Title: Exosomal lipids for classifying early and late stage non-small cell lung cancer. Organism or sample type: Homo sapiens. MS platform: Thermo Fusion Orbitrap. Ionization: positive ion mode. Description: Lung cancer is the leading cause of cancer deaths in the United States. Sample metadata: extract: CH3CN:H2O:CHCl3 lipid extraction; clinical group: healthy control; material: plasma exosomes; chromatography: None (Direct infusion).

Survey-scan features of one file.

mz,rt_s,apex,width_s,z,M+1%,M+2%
626.844,53,3.5e4,92,-,-,-
687.548,69,4.9e4,124,-,-,-
279.195,69,3.2e4,22,-,-,-
923.789,69,3.1e4,65,-,-,-
900.801,74,3.7e5,81,-,-,-
388.128,74,4.7e4,162,-,-,-
194.147,74,3.4e4,124,-,-,-
247.169,74,3.3e4,65,-,-,-
857.755,80,4.5e4,54,-,-,-
826.698,80,4.4e4,81,-,-,-
204.093,85,4.1e4,32,-,-,-
798.746,85,3.9e4,119,-,-,-
173.449,90,8.4e4,48,-,-,-
669.441,90,6.4e4,102,-,-,-
490.869,90,3.2e4,54,-,-,-
806.508,96,6.5e4,156,-,-,-
902.729,96,3.4e4,86,-,-,-
239.162,96,3.4e4,48,-,-,-
796.739,101,2.5e5,70,-,-,-
857.755,101,4.5e4,65,-,-,-
219.138,101,3.3e4,43,-,-,-
759.587,117,4.9e4,162,-,-,-
875.710,117,3.9e4,75,-,-,-
831.805,117,3.3e4,81,-,-,-
640.833,123,5.7e4,124,-,-,-
830.729,123,5.2e4,151,-,-,-
910.792,123,5.2e4,129,-,-,-
626.233,123,4.0e4,48,-,-,-
472.902,123,3.8e4,48,-,-,-
641.606,133,4.0e4,70,-,-,-
551.217,133,3.8e4,102,-,-,-
504.858,139,6.4e4,172,-,-,-
294.939,139,6.2e4,156,-,-,-
525.374,139,3.2e4,48,-,-,-
848.770,150,5.7e5,81,-,-,-
796.739,150,2.6e5,32,-,-,-
879.821,150,2.6e5,113,-,-,-
881.757,150,2.5e5,119,-,-,-
812.616,150,1.9e5,162,-,-,-
185.117,150,5.1e4,129,-,-,-
602.098,150,4.9e4,38,-,-,-
489.314,150,4.5e4,86,-,-,-
328.357,150,4.2e4,102,-,-,-
925.805,150,4.0e4,75,-,-,-
503.320,150,3.7e4,65,-,-,-
262.188,155,5.8e4,156,-,-,-
804.551,155,4.0e4,43,-,-,-
173.449,160,1.1e5,81,-,-,-
770.851,160,6.9e4,172,-,-,-
203.107,160,5.2e4,124,-,-,-
608.877,160,4.4e4,140,-,-,-
239.162,160,4.3e4,59,-,-,-
268.191,160,4.2e4,151,-,-,-
220.182,160,4.1e4,135,-,-,-
692.634,160,3.3e4,65,-,-,-
204.084,160,3.2e4,102,-,-,-
883.772,166,1.1e5,156,-,-,-
611.767,166,4.6e4,65,-,-,-
448.350,166,3.6e4,59,-,-,-
674.593,171,5.4e4,172,-,-,-
773.663,177,3.6e4,48,-,-,-
881.757,182,2.2e5,22,-,-,-
926.817,182,3.9e4,108,-,-,-
304.285,187,1.7e5,81,-,-,-
256.175,187,1.7e5,113,-,-,-
302.269,187,8.1e4,102,-,-,-
300.290,187,5.9e4,92,-,-,-
562.343,187,5.7e4,43,-,-,-
652.412,187,5.4e4,70,-,-,-
430.265,187,5.2e4,70,-,-,-
290.296,187,4.7e4,108,-,-,-
259.282,187,4.4e4,97,-,-,-
785.653,187,3.7e4,145,-,-,-
272.295,193,4.6e5,97,1,18,-
257.247,193,7.1e4,81,-,-,-
583.470,193,6.4e4,108,-,-,-
410.472,193,5.5e4,135,-,-,-
696.577,193,5.0e4,151,-,-,-
386.238,193,4.9e4,70,-,-,-
199.133,193,4.7e4,102,-,-,-
321.315,193,4.7e4,151,-,-,-
625.236,198,6.6e4,108,-,-,-
384.223,198,4.9e4,38,-,-,-
857.757,198,4.8e4,54,-,-,-
317.324,203,1.7e5,113,-,-,-
428.249,203,1.1e5,48,-,-,-
474.291,203,6.2e4,70,-,-,-
1201.253,203,5.6e4,38,-,-,-
258.170,203,5.4e4,119,-,-,-
195.102,209,3.3e6,75,1,10,-
193.122,209,2.8e6,54,1,10,-
219.174,209,2.2e6,70,1,15,-
244.263,209,1.3e6,97,1,15,-
432.280,209,1.0e6,48,1,17,-
388.254,209,9.9e5,75,1,15,-
476.307,209,7.4e5,48,1,22,-
344.228,209,6.5e5,81,1,14,-
520.333,209,5.4e5,48,1,25,-
822.755,209,4.8e5,140,-,-,-
900.802,209,4.1e5,22,-,-,-
300.202,209,3.4e5,97,-,-,-
283.190,209,3.3e5,48,-,-,-
179.107,209,3.1e5,48,-,-,-
564.359,209,3.1e5,54,1,30,-
529.462,209,3.1e5,81,1,31,-
796.739,209,2.8e5,48,-,-,-
331.224,209,2.5e5,75,-,-,-
327.201,209,2.4e5,75,-,-,-
186.222,209,2.4e5,81,-,-,-
277.216,209,2.4e5,48,-,-,-
239.128,209,2.4e5,59,-,-,-
225.112,209,2.4e5,43,-,-,-
881.757,209,2.3e5,27,-,-,-
560.328,209,2.2e5,48,1,26,-
217.159,209,2.2e5,81,-,-,-
333.204,209,2.0e5,48,-,-,-
299.185,209,2.0e5,48,-,-,-
516.302,209,2.0e5,43,1,30,-
241.143,209,1.9e5,43,-,-,-
217.084,209,1.7e5,98,-,-,-
207.174,209,1.7e5,81,-,-,-
472.275,209,1.7e5,48,-,-,-
269.138,209,1.6e5,43,-,-,-
251.164,209,1.6e5,48,-,-,-
371.228,209,1.6e5,81,-,-,-
608.385,209,1.5e5,75,-,-,-
604.354,209,1.4e5,48,1,31,-
853.805,209,1.4e5,70,-,-,-
267.159,209,1.3e5,48,-,-,-
237.148,209,1.3e5,54,-,-,-
313.201,209,1.2e5,43,-,-,-
907.772,209,1.2e5,22,-,-,-
253.180,209,1.2e5,54,-,-,-
648.380,209,1.2e5,48,-,-,-
267.195,209,1.1e5,48,-,-,-
295.190,209,1.1e5,48,-,-,-
281.211,209,1.1e5,59,-,-,-
332.316,209,9.9e4,97,-,-,-
269.175,209,9.7e4,48,-,-,-
883.772,209,9.6e4,27,-,-,-
233.154,209,9.4e4,81,-,-,-
207.138,209,8.6e4,59,-,-,-
167.070,209,8.6e4,75,-,-,-
297.170,209,8.6e4,48,-,-,-
225.149,209,8.5e4,65,-,-,-
578.514,209,8.4e4,86,-,-,-
279.195,209,7.7e4,54,-,-,-
415.254,209,7.6e4,75,-,-,-
263.164,209,7.1e4,48,-,-,-
205.159,209,7.1e4,167,-,-,-
271.274,209,7.1e4,102,-,-,-
203.143,209,7.1e4,81,-,-,-
722.681,209,7.0e4,32,-,-,-
197.117,209,7.0e4,75,-,-,-
309.242,209,6.8e4,38,-,-,-
317.209,209,6.5e4,81,-,-,-
229.272,209,6.4e4,119,-,-,-
327.217,209,6.3e4,48,-,-,-
207.102,209,6.1e4,48,-,-,-
189.164,209,5.9e4,70,-,-,-
301.165,209,5.8e4,48,-,-,-
799.679,209,5.7e4,129,-,-,-
227.164,209,5.6e4,167,-,-,-
201.089,209,5.4e4,48,-,-,-
223.169,209,5.3e4,97,-,-,-
473.399,209,5.1e4,48,-,-,-
315.180,209,5.0e4,48,-,-,-
656.458,209,4.8e4,54,-,-,-
533.341,209,4.8e4,32,-,-,-
792.606,209,4.7e4,32,-,-,-
214.253,209,4.7e4,124,-,-,-
299.314,209,4.5e4,167,-,-,-
286.201,209,4.3e4,38,-,-,-
293.211,209,4.3e4,27,-,-,-
221.154,214,1.5e6,54,1,13,-
209.117,214,5.7e5,48,1,11,-
249.185,214,5.4e5,48,1,16,-
255.159,214,5.2e5,43,1,15,-
692.480,214,3.7e5,48,1,42,-
736.543,214,3.0e5,48,1,55,-
271.154,214,2.4e5,43,-,-,-
223.133,214,2.4e5,48,-,-,-
191.107,214,1.9e5,54,-,-,-
303.193,214,1.8e5,81,-,-,-
694.496,214,1.7e5,43,1,44,-
285.170,214,1.4e5,43,-,-,-
253.143,214,1.3e5,48,-,-,-
311.222,214,1.2e5,43,-,-,-
281.175,214,1.1e5,54,-,-,-
309.206,214,9.0e4,48,-,-,-
678.619,214,8.9e4,48,-,-,-
247.169,214,8.5e4,59,-,-,-
255.123,214,8.3e4,43,-,-,-
388.342,214,8.2e4,124,-,-,-
257.138,214,8.1e4,43,-,-,-
325.201,214,7.7e4,54,-,-,-
359.256,214,7.2e4,75,-,-,-
328.248,214,7.1e4,43,-,-,-
279.232,214,6.9e4,38,-,-,-
223.096,214,6.9e4,86,-,-,-
211.096,214,6.6e4,102,-,-,-
211.133,214,6.5e4,108,-,-,-
476.199,214,6.5e4,124,-,-,-
341.232,214,6.5e4,70,-,-,-
195.138,214,6.4e4,86,-,-,-
1201.023,214,6.2e4,16,-,-,-
289.177,214,5.3e4,54,-,-,-
200.126,214,5.3e4,32,-,-,-
343.211,214,5.3e4,27,-,-,-
236.177,214,5.3e4,32,-,-,-
202.078,237,5.6e5,23,-,-,-
215.073,237,1.5e3,23,-,-,-
924.858,260,6.5e4,22,-,-,-
806.508,260,4.8e4,44,-,-,-
822.754,265,4.7e5,33,-,-,-
685.415,265,9.7e4,146,1,46,-
801.694,265,6.1e4,87,-,-,-
768.590,265,5.5e4,65,-,-,-
582.421,265,4.8e4,44,-,-,-
626.447,265,4.8e4,38,-,-,-
832.240,265,4.5e4,33,-,-,-
744.554,265,4.3e4,33,-,-,-
900.792,265,4.3e4,71,-,-,-
815.700,265,4.2e4,71,-,-,-
814.688,265,4.2e4,33,-,-,-
891.821,265,3.9e4,33,-,-,-
881.757,271,2.2e5,97,-,-,-
436.309,271,4.7e4,44,-,-,-
852.713,271,4.6e4,44,-,-,-
257.247,276,6.3e4,157,-,-,-
699.255,276,5.3e4,60,-,-,-
551.217,276,5.1e4,97,-,-,-
925.805,276,4.7e4,71,-,-,-
772.585,276,4.1e4,44,-,-,-
696.577,276,3.7e4,33,-,-,-
770.851,281,5.9e4,97,-,-,-
262.188,281,4.3e4,60,-,-,-
300.199,281,4.2e4,65,-,-,-
922.880,281,4.2e4,49,-,-,-
796.739,287,3.0e5,49,-,-,-
879.820,287,2.9e5,49,-,-,-
883.772,287,1.0e5,76,-,-,-
446.123,287,7.2e4,242,-,-,-
360.238,287,4.3e4,65,-,-,-
812.616,292,2.0e5,54,-,-,-
540.535,292,6.5e4,178,-,-,-
625.236,292,6.0e4,184,-,-,-
874.776,292,5.7e4,237,-,-,-
476.199,298,6.2e4,118,-,-,-
643.607,298,5.7e4,65,-,-,-
465.143,298,5.3e4,97,-,-,-
776.599,298,4.5e4,97,-,-,-
539.162,298,3.8e4,59,-,-,-
329.085,303,7.7e4,97,-,-,-
884.776,303,5.7e4,141,-,-,-
188.128,303,5.5e4,194,-,-,-
887.795,303,5.5e4,118,-,-,-
626.233,303,4.8e4,59,-,-,-
673.581,303,4.8e4,103,-,-,-
674.593,303,4.5e4,70,-,-,-
1201.438,308,9.5e4,59,-,-,-
1201.344,308,6.7e4,38,-,-,-
762.592,308,6.5e4,243,-,-,-
647.574,308,4.1e4,65,-,-,-
848.770,314,6.0e5,92,-,-,-
924.859,314,8.7e4,59,-,-,-
857.757,314,8.2e4,103,-,-,-
669.441,314,6.4e4,210,-,-,-
1201.355,314,6.1e4,38,-,-,-
760.219,314,5.6e4,188,-,-,-
692.835,314,5.5e4,113,-,-,-
684.614,314,5.5e4,81,-,-,-
798.746,314,5.0e4,86,-,-,-
896.828,314,4.9e4,65,-,-,-
607.566,314,4.4e4,71,-,-,-
822.754,319,4.8e5,54,-,-,-
900.801,319,4.3e5,92,-,-,-
300.202,319,2.5e5,92,-,-,-
812.616,319,1.9e5,32,-,-,-
430.214,319,6.7e4,162,-,-,-
203.107,319,6.0e4,81,-,-,-
421.329,319,5.9e4,172,-,-,-
794.606,319,5.6e4,38,-,-,-
759.587,319,5.2e4,87,-,-,-
445.408,319,4.8e4,118,-,-,-
461.363,319,4.6e4,43,-,-,-
668.625,324,1.8e5,81,-,-,-
832.241,324,5.5e4,70,-,-,-
173.449,330,1.5e5,97,-,-,-
686.200,330,5.1e4,65,-,-,-
488.872,335,7.3e4,97,-,-,-
781.555,335,7.2e4,92,-,-,-
739.650,335,5.6e4,188,-,-,-
883.772,341,9.1e4,43,-,-,-
504.858,341,4.6e4,38,-,-,-
498.525,351,5.1e4,102,-,-,-
262.188,351,5.0e4,48,-,-,-
668.625,357,1.8e5,22,-,-,-
373.098,357,5.2e4,179,-,-,-
405.123,362,7.2e4,184,-,-,-
279.040,362,6.2e4,129,-,-,-
665.606,362,5.6e4,129,-,-,-
438.379,362,5.3e4,140,-,-,-
360.238,362,4.7e4,81,-,-,-
888.802,362,4.6e4,43,-,-,-
552.635,362,4.3e4,38,-,-,-
280.162,362,4.2e4,54,-,-,-
834.601,368,6.7e4,146,-,-,-
564.429,368,4.6e4,140,-,-,-
786.601,373,1.5e6,167,-,-,-
784.585,373,5.9e5,307,-,-,-
300.202,373,3.3e5,43,-,-,-
1034.411,373,5.0e4,135,-,-,-
925.805,373,4.3e4,65,-,-,-
214.253,373,4.0e4,65,-,-,-
880.833,378,2.3e6,269,-,-,-
874.786,378,1.2e6,275,-,-,-
900.801,378,5.7e5,48,-,-,-
812.616,378,1.9e5,102,-,-,-
924.859,378,1.1e5,92,-,-,-
694.496,378,7.2e4,199,-,-,-
607.566,378,6.7e4,75,-,-,-
863.789,378,6.2e4,189,-,-,-
614.572,378,6.2e4,151,-,-,-
291.088,378,5.7e4,135,-,-,-
421.216,378,5.4e4,102,-,-,-
798.746,378,4.9e4,54,-,-,-
290.296,378,4.8e4,59,-,-,-
614.484,378,4.7e4,97,-,-,-
185.117,378,4.7e4,54,-,-,-
391.251,384,6.1e4,172,-,-,-
611.184,389,6.4e4,221,-,-,-
485.290,389,6.2e4,205,-,-,-
831.805,389,5.6e4,32,-,-,-
686.200,389,5.4e4,32,-,-,-
811.669,389,4.8e4,145,-,-,-
687.548,400,6.5e4,264,-,-,-
887.795,405,5.3e4,113,-,-,-
860.770,405,4.8e4,183,-,-,-
301.205,411,6.2e4,54,-,-,-
423.132,411,5.3e4,32,-,-,-
338.238,416,7.9e4,350,-,-,-
784.576,416,7.4e4,275,-,-,-
553.390,416,6.1e4,178,-,-,-
883.772,421,1.0e5,38,-,-,-
759.588,427,5.8e4,124,-,-,-
881.757,432,2.1e5,38,-,-,-
420.885,432,5.6e4,92,-,-,-
665.606,432,5.3e4,43,-,-,-
924.858,437,1.0e5,43,-,-,-
687.442,437,7.4e4,215,-,-,-
866.817,437,6.9e4,210,-,-,-
807.573,437,6.6e4,280,-,-,-
456.230,437,5.7e4,59,-,-,-
556.860,443,1.0e5,108,-,-,-
488.872,443,8.8e4,92,-,-,-
294.939,443,6.7e4,81,-,-,-
770.851,443,5.4e4,75,-,-,-
894.754,443,4.9e4,59,-,-,-
1200.799,448,9.1e4,43,-,-,-
328.357,448,6.1e4,183,-,-,-
904.745,448,5.4e4,205,-,-,-
300.202,454,4.3e5,70,-,-,-
701.409,454,4.5e4,27,-,-,-
812.616,459,1.9e5,32,-,-,-
173.449,459,1.3e5,81,-,-,-
799.679,459,6.4e4,334,-,-,-
732.554,459,6.3e4,264,-,-,-
781.320,464,8.2e4,248,-,-,-
340.348,464,5.8e4,172,-,-,-
839.789,470,5.4e4,54,-,-,-
432.368,470,4.8e4,32,-,-,-
244.263,481,1.8e6,140,-,-,-
257.247,481,6.8e4,81,-,-,-
884.776,486,6.4e4,145,-,-,-
836.616,486,5.7e4,254,-,-,-
786.601,491,1.5e6,27,-,-,-
834.601,491,6.1e4,54,-,-,-
553.390,491,5.9e4,113,-,-,-
776.599,491,5.3e4,43,-,-,-
832.241,491,4.8e4,22,-,-,-
812.616,497,2.0e5,48,-,-,-
440.410,497,6.8e4,361,-,-,-
290.296,497,5.9e4,92,-,-,-
561.331,497,5.2e4,108,-,-,-
461.363,502,5.7e4,102,-,-,-
734.570,502,5.7e4,27,-,-,-
822.755,507,6.3e5,253,-,-,-
900.801,507,4.9e5,81,-,-,-
879.821,507,3.7e5,296,-,-,-
796.739,507,3.6e5,151,-,-,-
924.859,507,1.2e5,86,-,-,-
738.661,507,8.1e4,355,-,-,-
607.566,507,7.2e4,75,-,-,-
798.746,507,6.0e4,70,-,-,-
819.727,507,5.8e4,205,-,-,-
759.588,507,5.8e4,65,-,-,-
785.653,507,5.8e4,38,-,-,-
926.817,507,5.6e4,108,-,-,-
764.676,507,5.3e4,92,-,-,-
